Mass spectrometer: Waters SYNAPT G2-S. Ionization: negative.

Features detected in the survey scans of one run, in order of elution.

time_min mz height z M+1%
2.14 223.060 2.6e4 - -
2.14 137.061 1.1e4 - -
2.14 217.016 7.5e3 - -
2.14 401.139 6.8e3 - -
2.14 285.059 5.9e3 - -
2.14 225.075 4.0e3 - -
2.14 211.060 3.9e3 - -
2.20 273.005 5.2e5 - -
2.20 172.991 4.5e5 - -
2.20 275.021 4.2e5 - -
2.20 261.005 2.8e5 1 8
2.20 193.050 1.2e5 - -
2.20 258.990 9.4e4 - -
2.20 179.034 2.9e4 - -
2.20 181.050 2.9e4 - -
2.20 341.084 2.5e4 - -
2.20 292.083 1.4e4 - -
2.20 134.037 1.4e4 - -
2.20 169.086 1.3e4 - -
2.20 135.045 1.3e4 - -
2.20 195.065 1.1e4 - -
2.20 289.000 8.7e3 - -
2.20 213.075 7.0e3 - -
2.20 333.116 6.8e3 - -
2.20 399.123 6.6e3 - -
2.20 229.016 5.9e3 - -
2.20 163.040 5.8e3 - -
2.20 421.162 5.7e3 - -
2.20 149.061 5.7e3 - -
2.20 413.140 4.9e3 - -
2.20 307.119 3.6e3 - -
2.28 245.011 8.4e5 - -
2.28 203.001 7.9e5 - -
2.28 415.155 6.6e4 1 21
2.28 123.045 4.2e4 - -
2.28 165.055 2.6e4 - -
2.28 357.114 2.6e4 1 18
2.28 294.099 2.5e4 - -
2.28 357.078 2.4e4 - -
2.28 383.093 1.7e4 - -
2.28 153.019 1.6e4 - -
2.28 261.086 1.4e4 - -
2.28 369.077 1.1e4 - -
2.28 169.014 8.1e3 - -
2.28 270.989 6.3e3 - -
2.28 385.109 4.4e3 - -
2.28 355.098 3.8e3 - -
2.34 212.002 6.6e6 1 14
2.34 263.101 4.1e5 - -
2.34 132.045 7.9e4 - -
2.34 215.001 4.2e4 - -
2.34 308.075 6.9e3 - -
2.42 178.050 2.3e6 1 8
2.42 230.995 1.1e6 1 7
2.42 287.020 8.1e5 - -
2.42 151.039 2.9e5 1 7
2.42 145.061 1.2e5 - -
2.42 383.038 6.5e4 1 17
2.42 241.117 4.9e4 1 13
2.42 207.064 4.4e4 - -
2.42 217.106 1.5e4 - -
2.42 393.075 1.3e4 - -
2.42 263.020 1.1e4 - -
2.42 306.098 9.6e3 - -
2.42 289.035 9.2e3 - -
2.42 347.129 6.5e3 - -
2.42 335.130 5.2e3 - -
2.42 128.035 4.8e3 - -
2.42 285.131 3.8e3 - -
2.49 230.011 7.4e5 - -
2.49 373.108 1.9e5 - -
2.49 399.159 9.6e4 1 18
2.49 150.055 8.4e4 - -
2.49 242.011 8.3e4 - -
2.49 261.041 4.7e4 - -
2.49 371.129 4.4e4 - -
2.49 359.130 2.3e4 1 19
2.49 197.080 1.5e4 - -
2.49 162.055 1.4e4 - -
2.49 361.109 1.2e4 - -
2.49 415.026 1.2e4 - -
2.49 403.155 8.9e3 - -
2.49 341.119 8.1e3 - -
2.49 443.185 7.0e3 1 27
2.49 153.092 6.0e3 - -
2.49 181.086 5.4e3 - -
2.49 419.185 5.2e3 - -
2.49 331.045 4.0e3 - -
2.49 425.159 3.7e3 - -
2.49 387.088 3.3e3 - -
2.55 137.024 1.5e5 - -
2.55 313.052 1.5e5 - -
2.55 335.034 9.2e4 - -
2.55 175.024 5.7e4 1 7
2.55 259.026 5.5e4 - -
2.55 401.175 5.5e4 1 18
2.55 113.024 3.6e4 1 4
2.55 445.200 9.9e3 1 24
2.55 429.205 7.2e3 1 21
2.55 179.070 3.6e3 - -
2.63 193.034 6.1e4 - -
2.63 343.135 5.3e4 - -
2.63 215.091 3.1e4 - -
2.63 403.190 1.6e4 1 20
2.63 199.096 1.3e4 - -
2.63 257.010 9.6e3 - -
2.63 405.205 7.5e3 - -
2.63 239.090 7.3e3 - -
2.63 447.215 6.7e3 - -
2.63 441.132 6.0e3 - -
2.63 379.097 5.8e3 - -
2.63 131.035 5.6e3 - -
2.63 405.170 5.1e3 - -
2.63 455.147 4.9e3 - -
2.63 130.087 4.1e3 - -
2.63 237.073 4.1e3 - -
2.63 285.004 3.9e3 - -
2.63 177.054 3.8e3 - -
2.63 429.169 3.7e3 - -
2.69 203.000 8.8e5 - -
2.69 345.151 6.8e5 - -
2.69 123.045 9.0e4 - -
2.69 201.112 1.9e4 - -
2.69 350.083 9.1e3 - -
2.69 413.136 7.2e3 - -
2.69 292.119 3.4e3 - -
2.77 187.096 1.4e5 - -
2.83 187.007 6.8e6 1 13
2.83 107.050 7.2e5 1 5
2.83 396.997 3.5e5 - -
2.83 412.971 1.0e4 - -
2.83 304.118 4.3e3 - -
2.91 283.079 1.5e5 - -
2.91 173.081 3.2e4 - -
2.91 273.005 1.6e4 - -
2.97 411.074 1.9e5 - -
2.97 495.215 1.1e5 - -
2.97 557.050 6.9e4 - -
2.97 217.016 1.6e4 - -
2.97 216.026 8.7e3 - -
2.97 195.064 4.8e3 - -
3.03 255.133 1.2e5 - -
3.03 373.109 8.0e4 - -
3.03 145.061 5.5e4 - -
3.03 359.130 2.9e4 1 17
3.03 325.089 2.8e4 - -
3.03 395.090 2.4e4 - -
3.03 403.191 1.0e4 - -
3.03 447.216 8.3e3 1 28
3.03 385.107 5.3e3 - -
3.03 203.128 3.5e3 - -
3.11 379.155 1.1e5 - -
3.11 375.124 8.0e4 1 17
3.11 459.143 2.6e4 - -
3.11 397.106 2.0e4 1 16
3.11 171.102 1.4e4 - -
3.11 401.138 1.3e4 - -
3.11 237.073 9.6e3 - -
3.11 199.097 6.4e3 - -
3.11 263.101 5.9e3 1 22
3.11 165.055 5.0e3 - -
3.11 477.208 4.5e3 - -
3.11 331.118 4.1e3 - -
3.11 449.101 3.7e3 - -
3.17 427.190 8.7e4 1 20
3.17 437.102 3.1e4 - -
3.17 372.107 2.4e4 - -
3.17 429.205 1.9e4 - -
3.17 401.175 1.9e4 1 21
3.17 212.001 1.7e4 - -
3.17 123.081 1.4e4 - -
3.17 289.035 1.4e4 - -
3.17 206.081 1.2e4 - -
3.17 241.106 8.3e3 - -
3.17 141.092 8.1e3 - -
3.17 443.148 6.7e3 1 24
3.17 495.177 5.0e3 - -
3.17 439.116 4.9e3 - -
3.17 178.050 4.7e3 1 17
3.17 333.134 4.4e3 - -
3.17 349.145 3.3e3 - -
3.25 229.016 3.4e4 - -
3.25 267.132 2.6e4 1 15
3.25 217.106 2.1e4 - -
3.25 243.122 2.1e4 1 11
3.25 405.113 8.8e3 - -
3.25 357.114 6.9e3 - -
3.25 265.103 6.6e3 - -
3.25 381.112 6.3e3 - -
3.25 259.026 5.8e3 - -
3.25 445.165 5.4e3 1 25
3.25 346.128 5.3e3 - -
3.25 239.089 5.2e3 - -
3.25 658.249 5.2e3 - -
3.25 162.022 3.5e3 - -
3.31 489.132 1.5e4 - -
3.31 369.114 1.5e4 - -
3.31 341.120 1.3e4 - -
3.31 201.112 1.1e4 - -
3.31 264.085 9.6e3 - -
3.31 287.147 9.3e3 - -
3.31 303.051 8.8e3 - -
3.31 183.102 5.8e3 - -
3.31 451.116 5.5e3 - -
3.31 297.041 4.7e3 - -
3.39 439.154 3.8e4 1 19
3.39 236.091 1.8e4 - -
3.39 403.154 1.1e4 1 27
3.39 345.151 1.1e4 - -
3.39 441.167 5.6e3 1 20
3.39 185.117 5.0e3 - -
3.39 195.065 4.7e3 - -
3.39 285.131 4.2e3 - -
3.39 229.106 3.5e3 - -
3.45 459.143 4.0e4 - -
3.45 449.196 1.7e4 1 17
3.45 481.125 1.2e4 - -
3.45 363.161 1.0e4 - -
3.45 453.169 8.1e3 - -
3.45 327.104 7.5e3 - -
3.45 303.106 5.4e3 - -
3.45 430.209 4.5e3 - -
3.45 273.041 4.4e3 - -
3.50 361.145 1.0e5 1 16
3.50 248.094 3.8e4 - -
3.50 383.127 2.2e4 1 16
3.50 477.169 1.5e4 1 29
3.50 135.045 8.0e3 - -
3.50 400.163 3.7e3 - -
3.58 197.081 3.3e5 - -
3.58 219.062 9.2e4 - -
3.58 153.092 8.5e4 - -
3.58 427.190 3.9e4 1 23
3.58 431.220 1.1e4 1 28
3.58 185.081 1.1e4 - -
3.58 439.129 9.9e3 - -
3.58 425.175 8.1e3 1 21
3.58 141.092 7.6e3 - -
3.58 183.102 7.5e3 - -
3.58 179.070 7.0e3 - -
3.58 201.112 5.6e3 - -
3.58 207.063 5.2e3 - -
3.58 523.192 4.9e3 - -
3.64 387.197 3.1e4 - -
3.64 321.151 7.1e3 - -
3.64 259.179 5.1e3 - -
3.72 257.148 4.5e4 - -
3.72 313.089 2.2e4 - -
3.72 243.122 1.4e4 - -
3.72 343.135 9.6e3 - -
3.72 381.113 8.2e3 - -
3.72 171.102 5.5e3 - -
3.78 193.034 2.4e4 - -
3.78 231.122 1.5e4 - -
3.78 325.089 1.3e4 - -
3.78 447.215 9.1e3 - -
3.78 222.972 8.3e3 - -
3.78 253.103 5.0e3 - -
3.78 271.152 4.9e3 - -
3.86 459.141 8.2e4 1 21
3.86 385.163 2.9e4 1 19
3.86 445.199 2.9e4 1 21
3.86 481.123 2.5e4 1 23
3.86 335.130 2.1e4 - -
3.86 473.121 9.6e3 - -
3.86 377.139 9.3e3 1 25
3.86 283.115 7.6e3 - -
3.86 403.115 5.9e3 - -
3.86 197.117 4.0e3 - -
3.92 359.128 7.2e4 1 17
3.92 183.101 4.3e4 - -
3.92 457.126 3.7e4 - -
3.92 245.136 1.9e4 - -
3.92 427.114 1.9e4 - -
3.92 555.233 1.2e4 - -
3.92 479.108 1.1e4 - -
3.92 289.162 7.3e3 - -
3.92 267.118 4.5e3 - -
3.92 281.099 4.2e3 - -
3.92 495.101 3.6e3 - -
3.98 204.065 3.4e5 - -
3.98 425.137 1.1e5 - -
3.98 217.016 1.1e5 1 8
3.98 175.024 3.3e4 1 7
3.98 137.060 1.0e4 - -
3.98 541.253 4.2e3 1 20
3.98 227.126 3.7e3 - -
4.06 401.174 5.3e3 - -
4.06 153.091 5.1e3 - -
4.06 217.143 4.9e3 - -
4.06 373.144 4.6e3 - -
4.12 447.085 1.7e5 1 19
4.12 469.066 4.2e4 - -
4.12 287.146 8.5e3 - -
4.12 397.143 6.7e3 - -
4.12 263.087 4.1e3 - -
4.12 381.096 3.5e3 - -
4.20 447.179 2.2e4 1 21
4.20 361.145 2.2e4 1 16
4.20 241.106 1.1e4 - -
4.20 437.101 1.1e4 - -
4.20 265.105 1.0e4 - -
4.20 375.160 7.9e3 - -
4.20 469.161 5.4e3 - -
4.20 429.130 4.0e3 - -
4.20 451.116 3.5e3 - -
4.26 187.096 4.4e5 1 7
4.26 209.078 1.0e5 - -
4.26 125.097 7.1e4 - -
4.26 486.161 3.2e4 - -
4.26 507.139 2.7e4 - -
4.26 257.100 2.5e4 - -
4.26 169.086 9.0e3 - -
4.26 279.081 5.9e3 - -
4.26 259.025 5.2e3 - -
4.26 277.064 4.1e3 - -
4.34 396.106 1.9e4 - -
4.34 411.196 6.7e3 1 27
4.34 425.138 4.8e3 - -
4.40 373.145 1.7e4 - -
4.40 385.180 8.6e3 1 22
4.40 183.102 8.2e3 - -
4.40 359.130 7.4e3 - -
4.40 153.091 7.4e3 - -
4.40 219.062 4.8e3 - -
4.46 243.122 2.4e4 1 12
4.46 337.133 1.1e4 - -
4.46 449.194 1.0e4 1 23
4.46 455.184 5.6e3 - -
4.46 225.112 4.5e3 - -
4.46 201.112 4.2e3 - -
4.46 289.162 3.6e3 - -
4.54 345.151 4.8e6 1 18
4.54 691.304 1.4e6 1 31
4.54 269.148 8.3e5 1 11
4.54 713.285 5.0e5 - -
4.54 361.145 2.0e4 - -
4.54 398.121 2.0e4 1 25
4.54 145.061 1.5e4 - -
4.54 368.076 1.4e4 - -
4.54 375.160 1.1e4 1 20
4.54 389.139 8.3e3 1 22
4.54 231.031 6.4e3 - -
4.54 285.131 5.1e3 - -
4.60 405.170 3.7e5 1 16
4.60 485.158 5.1e4 - -
4.60 137.024 3.9e4 - -
4.60 245.137 2.9e4 - -
4.60 427.151 1.6e4 1 20
4.60 361.181 8.2e3 - -
4.60 445.200 7.0e3 - -
4.60 495.213 4.5e3 - -
4.60 411.122 4.3e3 - -
4.60 334.128 4.2e3 1 29
4.60 227.127 4.2e3 - -
4.60 385.163 3.8e3 - -
4.60 423.159 3.8e3 - -
4.60 507.140 3.5e3 - -
4.68 425.138 3.1e4 - -
4.68 383.147 2.0e4 - -
4.68 385.142 1.3e4 1 23
4.68 201.021 1.1e4 - -
4.68 194.045 5.6e3 - -
4.68 425.174 4.3e3 - -
4.68 327.104 3.9e3 - -
4.74 217.016 1.2e4 - -
4.74 363.160 4.6e3 - -
4.74 273.168 3.9e3 - -
4.74 259.179 3.8e3 - -
4.82 389.085 1.2e5 - -
4.82 413.136 7.5e4 1 16
4.82 433.106 9.7e3 - -
4.82 509.230 6.8e3 - -
4.82 201.112 4.3e3 - -
4.82 444.065 3.9e3 - -
4.82 429.103 3.7e3 - -
4.82 267.120 3.5e3 - -
4.88 433.201 1.8e4 1 21
4.88 481.122 7.0e3 1 21
4.88 199.096 6.1e3 - -
4.88 393.233 4.6e3 1 29
4.88 549.108 3.4e3 - -
4.93 183.102 3.4e3 - -
5.01 338.066 2.9e4 - -
5.01 398.122 2.8e4 1 22
5.01 387.160 1.2e4 1 21
5.01 385.181 9.3e3 - -
5.01 381.132 7.4e3 - -
5.01 355.099 5.2e3 - -
5.01 283.116 4.9e3 - -
5.01 477.206 3.9e3 - -
5.01 179.071 3.6e3 - -
5.01 377.080 3.4e3 - -
5.07 425.175 2.0e4 1 21
5.07 185.117 1.5e4 - -
5.07 513.225 9.2e3 - -
5.07 229.016 8.6e3 - -
5.15 477.096 8.2e5 1 19
5.15 345.151 2.3e5 1 13
5.15 499.077 1.1e5 1 21
